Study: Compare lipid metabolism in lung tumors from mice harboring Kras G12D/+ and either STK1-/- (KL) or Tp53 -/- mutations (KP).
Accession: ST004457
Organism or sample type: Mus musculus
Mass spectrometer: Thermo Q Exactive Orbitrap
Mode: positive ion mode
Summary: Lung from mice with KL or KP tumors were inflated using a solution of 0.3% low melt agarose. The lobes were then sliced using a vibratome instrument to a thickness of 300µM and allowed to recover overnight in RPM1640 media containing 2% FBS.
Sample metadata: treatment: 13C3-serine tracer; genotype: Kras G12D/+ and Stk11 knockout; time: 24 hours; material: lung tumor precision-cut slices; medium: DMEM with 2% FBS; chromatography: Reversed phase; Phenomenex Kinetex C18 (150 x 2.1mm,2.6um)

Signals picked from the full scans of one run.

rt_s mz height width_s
810 555.516 1.3e6 6
810 1629.324 1.1e6 6
810 832.621 6.6e5 15
810 1405.176 6.1e5 6
810 774.601 4.1e6 8
810 852.743 7.2e5 20
810 882.832 6.1e5 3
811 872.637 8.1e5 10
811 550.491 7.1e5 10
811 660.614 6.0e5 9
811 600.556 5.9e5 6
811 607.470 4.5e6 5
811 624.556 2.3e6 6
811 600.520 2.2e6 6
811 589.519 1.4e6 5
811 850.632 1.1e6 11
811 879.744 8.3e5 16
811 590.553 7.4e5 8
811 759.608 6.4e5 7
811 792.589 6.1e5 13
811 1138.820 6.0e5 5
811 531.462 5.8e5 17
812 509.493 6.5e6 5
812 527.503 5.1e6 5
812 544.530 3.1e6 5
812 786.683 2.3e6 6
812 820.739 1.9e6 10
812 571.520 1.7e6 6
812 629.571 8.3e5 7
812 894.685 6.9e5 7
812 1630.327 6.8e5 9
812 720.554 5.8e5 25
813 788.689 2.2e6 5
813 758.605 9.8e5 6
813 730.352 1.8e6 5
813 603.535 8.6e5 7
813 744.591 7.7e5 15
813 868.725 6.1e5 10
814 800.654 5.2e6 12
814 787.606 1.6e6 7
